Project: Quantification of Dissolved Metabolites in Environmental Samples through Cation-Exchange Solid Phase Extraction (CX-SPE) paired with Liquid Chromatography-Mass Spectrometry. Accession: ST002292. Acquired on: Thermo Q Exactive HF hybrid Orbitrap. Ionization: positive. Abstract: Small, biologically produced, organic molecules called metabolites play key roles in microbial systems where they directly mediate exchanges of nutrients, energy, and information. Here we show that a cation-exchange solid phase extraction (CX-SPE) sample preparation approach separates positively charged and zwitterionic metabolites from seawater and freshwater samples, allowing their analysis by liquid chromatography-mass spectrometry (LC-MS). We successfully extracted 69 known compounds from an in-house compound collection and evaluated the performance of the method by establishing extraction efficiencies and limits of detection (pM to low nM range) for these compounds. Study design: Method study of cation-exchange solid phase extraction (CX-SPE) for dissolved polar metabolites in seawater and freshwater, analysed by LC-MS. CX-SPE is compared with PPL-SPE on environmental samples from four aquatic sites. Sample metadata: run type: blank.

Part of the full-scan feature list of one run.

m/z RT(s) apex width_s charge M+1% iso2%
233.117 102 3.5e5 19 - - -
197.100 102 3.2e5 11 - - -
215.147 102 2.8e5 18 - - -
215.107 102 1.8e5 12 - - -
264.069 103 2.6e7 7 1 13 4
226.180 103 5.5e6 12 - - -
210.185 103 3.3e6 13 1 14 -
240.196 103 1.9e6 13 1 14 -
322.122 103 1.9e6 6 1 16 -
191.107 103 1.7e6 8 1 11 -
180.160 103 1.2e6 6 1 8 -
107.071 103 1.2e6 6 - - -
167.107 103 8.0e5 9 - - -
302.175 103 7.6e5 13 1 19 -
236.165 103 6.8e5 23 - - -
280.191 103 6.8e5 21 1 22 -
274.144 103 5.4e5 12 - - -
248.165 103 5.3e5 20 - - -
294.207 103 4.9e5 19 - - -
246.149 103 4.7e5 15 1 17 -
173.165 103 4.6e5 9 - - -
278.175 103 3.9e5 24 - - -
382.441 103 3.6e5 24 - - -
254.175 103 3.1e5 41 - - -
208.191 103 3.0e5 6 - - -
178.123 103 2.7e5 37 - - -
207.102 103 2.6e5 11 - - -
308.222 103 2.5e5 18 - - -
291.159 103 2.4e5 15 - - -
262.180 103 2.3e5 20 - - -
304.154 103 2.2e5 23 - - -
130.086 103 2.2e5 9 - - -
160.097 103 2.0e5 8 - - -
242.212 103 1.9e5 14 - - -
195.102 104 3.3e5 9 - - -
213.131 104 2.3e5 12 - - -
198.185 105 2.3e6 12 1 13 -
211.079 105 6.6e5 8 - - -
177.091 105 4.4e5 11 - - -
235.097 105 2.3e5 15 - - -
130.123 105 1.9e5 8 - - -
171.149 106 4.8e6 9 1 9 -
153.091 106 1.6e6 8 1 10 -
250.144 106 8.3e5 29 1 16 -
227.184 106 7.6e5 12 - - -
234.149 106 5.4e5 20 - - -
60.045 106 5.2e5 122 - - -
209.100 106 5.1e5 11 - - -
288.159 106 4.6e5 16 - - -
73.065 106 3.4e5 8 - - -
292.154 106 3.3e5 22 - - -
197.063 106 3.3e5 10 - - -
149.117 106 3.0e5 6 - - -
342.080 106 2.2e5 8 - - -
211.133 106 1.9e5 18 - - -
196.170 107 1.6e7 12 1 13 1
228.196 107 8.1e5 14 - - -
252.160 107 5.6e5 42 - - -
244.101 107 4.3e5 11 - - -
238.180 107 4.0e5 17 - - -
280.155 107 3.7e5 23 - - -
282.206 107 3.1e5 17 - - -
202.123 107 3.1e5 11 - - -
254.223 107 2.9e5 13 - - -
244.133 107 2.4e5 26 - - -
181.086 107 2.2e5 7 - - -
229.203 107 1.9e5 8 - - -
298.202 107 1.9e5 44 - - -
237.169 107 1.9e5 12 - - -
212.165 108 4.6e6 12 - - -
235.075 108 9.4e5 6 1 13 -
266.175 108 7.3e5 19 1 24 -
224.165 108 6.7e5 17 1 14 -
253.086 108 6.2e5 7 - - -
432.281 108 4.2e5 11 - - -
240.160 108 3.8e5 39 - - -
203.107 108 3.6e5 16 - - -
163.112 108 3.3e5 14 - - -
298.144 108 3.0e5 27 - - -
175.112 108 2.6e5 12 - - -
189.091 108 2.0e5 20 - - -
165.091 108 1.9e5 13 - - -
214.180 109 2.6e6 15 1 12 -
377.317 109 2.6e5 9 1 33 -
187.075 109 2.5e5 10 - - -
182.154 110 6.2e7 11 1 11 1
184.170 110 1.2e7 12 1 11 -
388.254 110 1.0e6 10 1 16 -
161.060 110 8.8e5 9 1 11 -
194.154 110 8.3e5 15 - - -
236.128 110 7.3e5 18 - - -
363.301 110 6.8e5 8 1 25 -
204.138 110 6.5e5 11 - - -
213.168 110 6.0e5 12 - - -
240.207 110 5.1e5 12 - - -
193.144 110 4.9e5 7 - - -
195.084 110 4.9e5 10 - - -
233.157 110 4.1e5 13 - - -
220.133 110 3.8e5 24 - - -
215.053 110 3.7e5 10 - - -
232.133 110 3.4e5 19 - - -
238.201 110 2.9e5 6 - - -
161.100 110 2.3e5 7 - - -
150.128 110 2.1e5 12 - - -
145.134 110 1.8e5 8 - - -
139.075 111 1.1e7 6 1 9 -
155.053 111 5.6e5 8 - - -
135.102 111 4.7e5 6 - - -
186.149 112 1.2e7 9 1 11 -
92.037 112 3.0e6 692 1 6 -
248.128 112 3.3e5 22 - - -
176.107 112 2.8e5 19 - - -
183.102 112 2.0e5 13 - - -
168.066 112 1.9e5 6 - - -
198.149 113 8.3e6 11 1 12 -
200.165 113 5.6e6 18 1 12 -
135.081 113 2.3e6 9 1 9 -
344.228 113 2.0e6 8 1 15 -
149.096 113 1.6e6 9 1 9 -
210.149 113 1.5e6 19 1 14 -
206.118 113 8.8e5 16 1 12 -
276.160 113 5.2e5 15 - - -
231.142 113 3.9e5 14 - - -
213.092 113 3.5e5 7 - - -
231.101 113 3.3e5 10 - - -
268.191 113 2.5e5 21 - - -
218.118 113 2.3e5 19 - - -
168.138 114 1.6e7 10 1 10 1
180.138 114 3.2e6 12 1 11 -
173.060 114 2.8e6 8 1 13 -
196.133 114 7.5e5 21 - - -
190.123 114 3.9e5 16 - - -
228.102 114 3.9e5 8 - - -
244.227 114 3.2e5 12 - - -
327.201 114 2.8e5 8 - - -
349.285 114 2.8e5 6 - - -
188.107 114 2.7e5 11 - - -
109.102 114 2.1e5 22 - - -
136.112 114 1.8e5 15 - - -
147.084 114 1.8e5 6 - - -
270.170 115 2.3e5 37 - - -
200.071 115 1.9e5 7 - - -
170.154 116 1.4e6 12 1 11 -
313.049 116 4.0e5 7 - - -
217.126 116 3.2e5 10 - - -
125.060 117 4.2e6 6 1 7 -
121.065 117 2.8e6 6 1 7 -
300.202 117 2.2e6 8 1 12 67
283.175 117 1.2e6 8 1 10 -
216.102 117 4.1e5 9 - - -
262.111 117 1.8e5 15 - - -
172.133 118 4.5e6 9 1 10 -
141.037 118 6.7e5 8 - - -
154.123 119 4.6e6 12 1 11 -
184.133 120 2.6e7 8 1 11 -
156.138 120 2.1e6 12 1 10 -
148.076 120 1.3e6 8 1 9 -
222.149 120 1.1e6 28 - - -
182.118 120 7.4e5 11 1 16 -
226.090 120 4.2e6 9 1 13 4
222.113 120 4.1e5 36 - - -
176.128 120 3.6e5 9 - - -
177.055 120 3.2e5 18 - - -
316.064 120 2.8e5 9 - - -
230.118 120 2.2e5 26 - - -
219.057 120 2.0e5 6 - - -
166.123 122 7.4e6 9 1 11 -
239.149 122 3.9e6 7 1 11 2
256.176 122 1.3e6 7 1 12 -
284.207 122 5.0e5 7 - - -
218.048 123 3.2e5 4 - - -
235.075 123 2.5e5 4 - - -
317.128 124 2.7e6 8 1 15 -
244.986 124 3.8e5 8 - - -
435.090 124 3.1e5 4 - - -
286.012 124 2.2e5 8 - - -
304.133 124 2.2e5 6 - - -
140.107 125 9.7e7 7 1 9 -
158.118 125 3.8e6 8 1 9 -
279.207 125 1.1e6 5 1 18 -
122.097 125 1.1e6 8 1 10 -
198.160 125 6.9e5 8 1 13 -
127.021 125 5.7e5 6 - - -
428.276 125 5.0e5 30 - - -
117.103 125 3.5e5 7 - - -
174.092 125 3.2e5 11 - - -
91.055 125 2.9e5 28 - - -
125.084 125 2.5e5 4 - - -
123.105 125 2.3e5 6 - - -
142.123 126 3.6e6 8 1 9 -
108.081 126 1.1e6 8 1 11 -
273.058 126 7.4e5 6 1 15 -
353.124 126 4.1e5 14 1 24 -
141.104 126 3.3e5 7 - - -
224.071 126 2.7e5 6 - - -
155.070 126 2.6e5 6 - - -
331.111 126 2.4e5 6 - - -
98.097 126 2.4e5 10 - - -
201.095 126 2.2e5 6 - - -
265.191 126 2.1e5 5 - - -
